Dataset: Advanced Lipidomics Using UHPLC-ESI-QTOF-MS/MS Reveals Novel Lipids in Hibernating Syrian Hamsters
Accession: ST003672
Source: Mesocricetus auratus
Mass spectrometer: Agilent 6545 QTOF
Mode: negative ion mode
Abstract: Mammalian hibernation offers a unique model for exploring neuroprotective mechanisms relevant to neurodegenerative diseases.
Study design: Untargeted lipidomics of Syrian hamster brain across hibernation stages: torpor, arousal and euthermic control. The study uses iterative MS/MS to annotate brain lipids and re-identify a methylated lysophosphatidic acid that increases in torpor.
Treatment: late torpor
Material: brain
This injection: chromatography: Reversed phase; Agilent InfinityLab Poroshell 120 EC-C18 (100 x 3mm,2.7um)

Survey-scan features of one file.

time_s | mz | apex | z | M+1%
49 | 393.227 | 1.1e3 | - | -
49 | 369.228 | 1.1e3 | - | -
49 | 222.016 | 1.1e3 | - | -
49 | 192.988 | 8.9e2 | - | -
49 | 287.094 | 8.5e2 | - | -
49 | 275.094 | 8.4e2 | - | -
49 | 162.018 | 8.1e2 | - | -
50 | 225.160 | 5.8e3 | - | -
50 | 195.042 | 2.7e3 | - | -
50 | 380.976 | 2.5e3 | - | -
50 | 200.129 | 2.0e3 | - | -
50 | 219.066 | 1.6e3 | - | -
50 | 183.103 | 1.6e3 | - | -
50 | 245.079 | 1.5e3 | - | -
50 | 209.154 | 1.3e3 | - | -
50 | 154.087 | 1.3e3 | - | -
50 | 315.123 | 1.1e3 | - | -
50 | 209.081 | 1.1e3 | - | -
50 | 249.112 | 1.1e3 | - | -
50 | 225.008 | 1.1e3 | - | -
50 | 253.145 | 1.0e3 | - | -
50 | 285.074 | 9.1e2 | - | -
50 | 215.128 | 9.0e2 | - | -
50 | 293.103 | 8.7e2 | - | -
50 | 133.065 | 8.6e2 | - | -
50 | 181.050 | 8.1e2 | - | -
50 | 177.055 | 6.9e3 | 1 | 13
50 | 173.118 | 3.5e3 | - | -
50 | 191.071 | 3.1e3 | - | -
50 | 161.060 | 2.9e3 | - | -
50 | 185.118 | 1.9e3 | - | -
50 | 205.086 | 1.8e3 | - | -
50 | 233.081 | 1.8e3 | - | -
50 | 131.045 | 1.6e3 | - | -
50 | 213.149 | 1.5e3 | - | -
50 | 192.026 | 1.4e3 | - | -
50 | 227.069 | 1.4e3 | - | -
50 | 349.107 | 1.3e3 | - | -
50 | 376.219 | 1.3e3 | - | -
50 | 247.096 | 1.2e3 | - | -
50 | 199.133 | 1.2e3 | - | -
50 | 188.972 | 1.2e3 | - | -
50 | 377.139 | 1.2e3 | - | -
50 | 229.086 | 1.2e3 | - | -
50 | 337.108 | 1.1e3 | - | -
50 | 175.076 | 1.1e3 | - | -
50 | 393.134 | 1.1e3 | - | -
50 | 335.093 | 1.1e3 | - | -
50 | 375.123 | 1.0e3 | - | -
50 | 381.134 | 1.0e3 | - | -
50 | 208.000 | 1.0e3 | - | -
50 | 407.148 | 1.0e3 | - | -
50 | 339.124 | 1.0e3 | - | -
50 | 273.078 | 1.0e3 | - | -
50 | 289.108 | 9.8e2 | - | -
50 | 241.147 | 9.5e2 | - | -
50 | 391.119 | 9.1e2 | - | -
50 | 261.112 | 8.9e2 | - | -
50 | 215.069 | 8.8e2 | - | -
50 | 265.145 | 8.7e2 | - | -
50 | 109.028 | 8.1e2 | - | -
51 | 325.144 | 4.2e3 | - | -
51 | 353.232 | 2.8e3 | 1 | 33
51 | 259.097 | 2.0e3 | - | -
51 | 385.165 | 1.7e3 | - | -
51 | 375.219 | 1.7e3 | - | -
51 | 365.139 | 1.6e3 | 1 | 36
51 | 217.086 | 1.3e3 | - | -
51 | 251.093 | 1.2e3 | - | -
51 | 295.098 | 1.2e3 | - | -
51 | 307.140 | 1.1e3 | - | -
51 | 333.077 | 1.0e3 | - | -
51 | 383.147 | 1.0e3 | - | -
51 | 272.087 | 9.9e2 | - | -
51 | 419.149 | 9.9e2 | - | -
51 | 329.234 | 9.9e2 | - | -
51 | 353.140 | 9.9e2 | - | -
51 | 433.165 | 8.8e2 | - | -
51 | 297.113 | 8.7e2 | - | -
51 | 395.149 | 8.4e2 | - | -
51 | 217.050 | 8.1e2 | - | -
51 | 163.076 | 3.8e3 | - | -
51 | 323.128 | 3.0e3 | - | -
51 | 430.973 | 2.4e3 | - | -
51 | 421.165 | 2.1e3 | - | -
51 | 377.232 | 1.8e3 | - | -
51 | 405.134 | 1.8e3 | - | -
51 | 351.123 | 1.4e3 | - | -
51 | 379.154 | 1.3e3 | - | -
51 | 437.195 | 1.1e3 | - | -
51 | 367.109 | 1.0e3 | - | -
51 | 335.128 | 9.9e2 | - | -
51 | 393.169 | 9.8e2 | - | -
51 | 401.196 | 9.0e2 | - | -
51 | 267.159 | 9.0e2 | - | -
51 | 494.969 | 9.0e2 | - | -
51 | 409.165 | 8.2e2 | - | -
52 | 219.102 | 6.4e3 | 1 | 16
52 | 149.061 | 3.6e3 | - | -
52 | 168.103 | 3.5e3 | - | -
52 | 177.092 | 2.2e3 | - | -
52 | 487.305 | 1.6e3 | 1 | 36
52 | 351.217 | 1.4e3 | - | -
52 | 136.017 | 1.1e3 | - | -
52 | 233.051 | 1.1e3 | - | -
52 | 206.044 | 1.0e3 | - | -
52 | 309.112 | 1.0e3 | - | -
52 | 271.098 | 9.4e2 | - | -
52 | 273.112 | 5.3e3 | 1 | 20
52 | 321.113 | 2.7e3 | - | -
52 | 198.114 | 2.2e3 | - | -
52 | 374.221 | 1.8e3 | - | -
52 | 363.123 | 1.6e3 | - | -
52 | 229.144 | 1.5e3 | - | -
52 | 111.081 | 1.4e3 | - | -
52 | 155.070 | 1.3e3 | - | -
52 | 481.166 | 1.0e3 | - | -
52 | 309.171 | 9.8e2 | - | -
52 | 323.092 | 9.4e2 | - | -
52 | 255.106 | 8.9e2 | - | -
52 | 251.165 | 8.4e2 | - | -
52 | 171.067 | 8.0e2 | - | -
53 | 108.021 | 5.3e3 | - | -
53 | 187.133 | 3.6e3 | - | -
53 | 285.205 | 1.5e3 | - | -
53 | 207.102 | 1.5e3 | - | -
53 | 195.050 | 1.5e3 | - | -
53 | 337.144 | 1.3e3 | - | -
53 | 165.040 | 3.7e3 | - | -
53 | 165.978 | 2.3e3 | - | -
53 | 236.105 | 1.6e3 | - | -
53 | 283.068 | 8.3e2 | - | -
53 | 330.113 | 8.3e2 | - | -
53 | 207.139 | 8.0e2 | - | -
54 | 257.081 | 5.4e3 | 1 | 19
54 | 285.182 | 1.7e3 | - | -
54 | 480.969 | 1.0e3 | - | -
54 | 544.964 | 9.8e2 | - | -
54 | 167.071 | 8.8e2 | - | -
54 | 158.975 | 8.2e2 | - | -
54 | 213.055 | 4.6e3 | 1 | 19
54 | 426.967 | 2.8e3 | - | -
54 | 221.130 | 1.7e3 | - | -
54 | 386.025 | 1.3e3 | - | -
54 | 153.093 | 1.1e3 | - | -
55 | 165.054 | 3.5e3 | - | -
55 | 228.160 | 1.2e3 | - | -
55 | 211.134 | 1.1e3 | - | -
55 | 227.165 | 9.2e2 | - | -
55 | 239.128 | 1.6e3 | - | -
55 | 195.139 | 9.3e2 | - | -
56 | 409.108 | 2.5e3 | - | -
56 | 168.042 | 2.0e3 | - | -
56 | 368.092 | 1.7e3 | - | -
56 | 185.061 | 1.6e3 | - | -
56 | 514.324 | 1.1e3 | - | -
56 | 197.060 | 1.0e3 | - | -
56 | 241.180 | 9.4e2 | - | -
56 | 154.062 | 6.3e3 | - | -
56 | 152.035 | 3.3e3 | - | -
56 | 143.107 | 1.9e3 | - | -
56 | 201.149 | 9.0e2 | - | -
56 | 243.159 | 8.9e2 | - | -
56 | 317.081 | 8.3e2 | - | -
58 | 359.222 | 2.3e3 | 1 | 26
58 | 357.207 | 1.0e3 | - | -
58 | 195.174 | 8.4e2 | - | -
58 | 314.905 | 8.2e2 | - | -
58 | 247.043 | 1.5e3 | - | -
58 | 242.177 | 1.3e3 | - | -
58 | 401.240 | 1.0e3 | - | -
59 | 297.047 | 1.7e3 | - | -
59 | 166.050 | 1.3e3 | - | -
59 | 311.222 | 1.2e3 | - | -
59 | 255.196 | 1.1e3 | - | -
59 | 311.083 | 8.5e2 | - | -
59 | 277.182 | 2.0e3 | 1 | 31
59 | 361.237 | 9.2e2 | - | -
60 | 249.149 | 6.9e3 | 1 | 14
60 | 265.157 | 4.0e3 | - | -
60 | 317.139 | 1.9e3 | - | -
60 | 335.222 | 1.9e3 | 1 | 27
60 | 277.144 | 1.6e3 | - | -
60 | 313.237 | 9.7e2 | - | -
60 | 337.237 | 9.4e2 | - | -
60 | 145.098 | 1.5e3 | - | -
60 | 257.174 | 8.1e2 | - | -
61 | 173.104 | 2.1e3 | - | -
61 | 131.082 | 1.5e3 | - | -
62 | 239.060 | 6.3e3 | 1 | 22
62 | 191.107 | 9.4e2 | - | -
63 | 409.107 | 2.0e3 | - | -
63 | 177.092 | 1.2e3 | - | -
64 | 193.087 | 1.4e3 | - | -
64 | 269.212 | 2.4e3 | - | -
65 | 473.218 | 6.0e3 | 1 | 26
65 | 302.118 | 1.4e3 | 1 | 32
66 | 271.228 | 1.5e3 | - | -
66 | 298.931 | 1.1e3 | - | -
66 | 211.134 | 8.1e2 | - | -
